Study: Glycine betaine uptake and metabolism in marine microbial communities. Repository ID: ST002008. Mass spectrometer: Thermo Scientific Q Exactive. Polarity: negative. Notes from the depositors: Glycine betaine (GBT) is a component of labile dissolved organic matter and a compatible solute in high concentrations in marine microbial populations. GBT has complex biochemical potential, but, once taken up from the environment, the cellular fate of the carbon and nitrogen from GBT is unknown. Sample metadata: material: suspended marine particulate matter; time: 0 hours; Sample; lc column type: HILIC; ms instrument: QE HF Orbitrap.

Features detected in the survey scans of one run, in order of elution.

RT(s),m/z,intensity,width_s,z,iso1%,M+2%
951,101.0232,1.4e5,16,-,-,-
951,190.9742,1.3e5,8,-,-,-
952,123.9009,1.4e5,39,-,-,-
953,214.9332,1.6e5,16,-,-,-
953,222.9144,1.5e5,25,-,-,-
953,61.0166,1.1e6,7,-,-,-
953,61.9985,2.1e5,13,-,-,-
955,61.0269,3.5e5,29,-,-,-
955,227.8288,2.2e5,32,-,-,-
956,112.0392,1.1e5,24,-,-,-
957,150.0663,9.9e5,5,-,-,-
957,159.0666,9.3e5,4,-,-,-
957,107.0239,9.2e5,4,-,-,-
957,95.0238,9.1e5,4,-,-,-
957,175.0617,8.5e5,4,-,-,-
957,82.0398,8.3e5,10,-,-,-
957,162.0664,8.3e5,4,-,-,-
957,123.0552,8.0e5,5,-,-,-
957,81.0445,7.9e5,11,-,-,-
957,110.0347,7.6e5,5,-,-,-
957,124.0505,7.5e5,4,-,-,-
957,147.0666,7.5e5,4,-,-,-
957,186.0778,7.5e5,6,-,-,-
957,189.0775,7.2e5,5,-,-,-
957,108.0191,7.0e5,4,-,-,-
957,93.0082,6.9e5,6,-,-,-
957,172.0619,6.5e5,4,-,-,-
957,65.9972,6.5e5,4,-,-,-
957,149.0458,6.0e5,4,-,-,-
957,99.0187,5.7e5,7,-,-,-
957,177.0774,5.7e5,4,-,-,-
957,121.0395,5.6e5,5,-,-,-
957,111.0552,5.6e5,5,-,-,-
957,138.0661,5.3e5,4,-,-,-
957,160.0507,5.2e5,5,-,-,-
957,161.0459,5.0e5,4,-,-,-
957,202.0729,5.0e5,5,-,-,-
957,144.0556,5.0e5,4,-,-,-
957,187.0617,5.0e5,4,-,-,-
957,137.0346,4.9e5,4,-,-,-
957,125.0345,4.8e5,5,-,-,-
957,198.0778,4.8e5,5,-,-,-
957,111.0188,4.5e5,6,-,-,-
957,116.0242,4.3e5,4,-,-,-
957,166.0613,4.2e5,6,-,-,-
957,146.0713,4.2e5,6,-,-,-
957,119.0239,4.2e5,9,-,-,-
957,76.9867,3.9e5,8,-,-,-
957,152.0455,3.9e5,5,-,-,-
957,150.0299,3.7e5,5,-,-,-
957,190.0725,3.7e5,9,-,-,-
957,146.0349,3.6e5,6,-,-,-
957,114.0184,3.6e5,18,-,-,-
957,164.0456,3.6e5,5,-,-,-
957,216.0886,3.6e5,10,-,-,-
957,140.0455,3.5e5,5,-,-,-
957,173.0460,3.5e5,6,-,-,-
957,69.0081,3.5e5,7,-,-,-
957,133.0396,3.5e5,17,-,-,-
957,138.0297,3.4e5,8,-,-,-
957,104.0242,3.3e5,7,-,-,-
957,108.0554,3.2e5,6,-,-,-
957,123.0188,3.2e5,7,-,-,-
957,139.0502,3.2e5,5,-,-,-
957,210.0780,3.2e5,10,-,-,-
957,174.0664,2.9e5,11,-,-,-
957,117.0188,2.9e5,7,-,-,-
957,113.0344,2.8e5,8,-,-,-
957,184.0621,2.8e5,8,-,-,-
957,203.0932,2.8e5,5,-,-,-
957,200.0935,2.5e5,7,-,-,-
957,178.0615,2.5e5,8,-,-,-
957,96.0079,2.5e5,38,-,-,-
957,213.0882,2.5e5,12,-,-,-
957,201.0776,2.4e5,8,-,-,-
957,228.0888,2.4e5,4,-,-,-
957,185.0824,2.4e5,22,-,-,-
957,174.0776,2.3e5,8,-,-,-
957,193.0724,2.3e5,7,-,-,-
957,188.0570,2.2e5,8,-,-,-
957,165.0772,2.2e5,10,-,-,-
957,196.0621,2.1e5,12,-,-,-
957,161.0824,2.0e5,6,-,-,-
957,225.0891,2.0e5,5,-,-,-
957,164.0819,1.9e5,7,-,-,-
957,151.0503,1.6e5,8,-,-,-
957,98.0347,1.3e5,7,-,-,-
957,176.0820,1.3e5,7,-,-,-
957,239.1054,1.2e5,8,-,-,-
957,158.0713,1.2e5,8,-,-,-
958,60.9832,1.1e6,6,-,-,-
958,61.0174,6.1e5,24,-,-,-
959,76.9687,1.5e5,36,-,-,-
959,191.0931,1.4e5,7,-,-,-
960,141.0003,1.1e5,10,-,-,-
960,237.0891,8.3e4,9,-,-,-
961,100.0028,1.4e5,8,-,-,-
962,134.9807,1.4e5,15,-,-,-
963,60.8695,6.6e5,8,-,-,-
963,205.1592,1.6e5,28,-,-,-
963,230.1044,1.4e5,7,-,-,-
964,90.0085,8.2e5,5,-,-,-
965,140.9645,3.9e5,44,-,-,-
966,61.0358,3.3e5,8,-,-,-
966,158.0350,1.1e5,15,-,-,-
966,162.9590,1.1e5,8,-,-,-
967,115.0389,1.7e5,24,-,-,-
968,214.0802,2.2e5,22,-,-,-
968,176.0820,9.8e4,7,-,-,-
969,60.9783,2.1e5,13,-,-,-
969,157.0113,1.5e5,36,-,-,-
969,229.0840,8.3e4,7,-,-,-
970,179.0566,1.8e5,8,-,-,-
970,139.0501,1.6e5,13,-,-,-
970,69.0081,1.6e5,7,-,-,-
970,225.0890,1.3e5,11,-,-,-
970,159.0303,1.2e5,11,-,-,-
970,142.0401,1.1e5,10,-,-,-
970,133.9839,9.7e4,14,-,-,-
971,111.0552,3.9e5,5,-,-,-
971,97.0395,3.2e5,7,-,-,-
971,150.0299,1.2e5,4,-,-,-
971,115.0139,9.7e4,7,-,-,-
972,61.0166,9.2e5,4,-,-,-
972,67.0289,2.4e5,18,-,-,-
972,92.0493,1.6e5,46,-,-,-
972,160.0619,1.5e5,11,-,-,-
972,204.0886,1.3e5,8,-,-,-
972,193.0723,1.1e5,6,-,-,-
973,119.0603,1.5e5,8,-,-,-
973,178.0614,1.3e5,13,-,-,-
973,89.0232,1.2e5,17,-,-,-
973,101.0232,1.1e5,9,-,-,-
975,61.0173,5.0e5,32,-,-,-
975,151.0503,1.4e5,8,-,-,-
978,61.0034,2.6e5,27,-,-,-
978,128.0341,9.7e4,20,-,-,-
978,101.0344,7.9e4,5,-,-,-
979,214.0783,1.3e5,10,-,-,-
979,272.9242,1.3e5,24,-,-,-
979,108.0384,1.2e5,11,-,-,-
980,135.9440,2.6e5,23,-,-,-
980,129.0910,1.5e5,44,-,-,-
980,141.0004,1.1e5,10,-,-,-
981,60.9786,2.8e5,7,-,-,-
982,100.9844,3.7e5,128,-,-,-
984,60.8694,7.1e5,8,-,-,-
984,118.0398,8.7e5,7,-,-,-
984,121.0396,5.1e5,5,-,-,-
984,119.0603,2.3e5,7,-,-,-
984,188.0570,1.9e5,16,-,-,-
984,191.0932,1.6e5,20,-,-,-
984,183.0670,1.3e5,8,-,-,-
984,255.1001,1.1e5,6,-,-,-
985,82.0398,8.6e5,4,-,-,-
985,107.0239,8.1e5,6,-,-,-
985,82.0286,7.5e5,6,-,-,-
985,81.0445,7.3e5,6,-,-,-
985,95.0239,6.9e5,5,-,-,-
985,108.0191,6.5e5,5,-,-,-
985,124.0504,6.4e5,4,-,-,-
985,110.0347,6.0e5,7,-,-,-
985,149.0458,5.2e5,8,-,-,-
985,99.0187,4.8e5,4,-,-,-
985,111.0551,4.4e5,7,-,-,-
985,93.0082,4.4e5,6,-,-,-
985,97.0395,4.1e5,11,-,-,-
985,76.0027,4.0e5,7,-,-,-
985,138.0662,4.0e5,5,-,-,-
985,202.0729,3.9e5,12,-,-,-
985,111.0188,3.4e5,7,-,-,-
985,137.0346,3.1e5,5,-,-,-
985,190.0727,3.0e5,29,-,-,-
985,166.0612,2.9e5,5,-,-,-
985,84.0190,2.9e5,6,-,-,-
985,152.0455,2.9e5,8,-,-,-
985,134.0713,2.7e5,5,-,-,-
985,100.0392,2.3e5,17,-,-,-
985,110.0428,2.1e5,5,-,-,-
985,135.0553,1.8e5,21,-,-,-
985,96.0079,1.8e5,5,-,-,-
985,113.0344,1.7e5,6,-,-,-
985,120.0191,1.6e5,19,-,-,-
985,228.0886,1.4e5,7,-,-,-
985,174.0664,1.4e5,6,-,-,-
985,138.0297,1.3e5,6,-,-,-
985,150.0299,1.3e5,11,-,-,-
986,171.1382,1.2e5,9,-,-,-
987,165.0184,1.4e5,39,-,-,-
987,122.9664,9.1e4,5,-,-,-
988,61.0053,1.9e5,6,-,-,-
988,222.9143,1.6e5,24,-,-,-
988,101.0344,1.5e5,26,-,-,-
989,138.0186,1.3e5,11,-,-,-
989,141.0003,1.2e5,8,-,-,-
990,89.0231,1.1e5,10,-,-,-
991,213.0725,1.6e5,16,-,-,-
991,162.9591,1.0e5,8,-,-,-
992,100.0028,1.3e5,15,-,-,-
992,94.0285,1.1e5,14,-,-,-
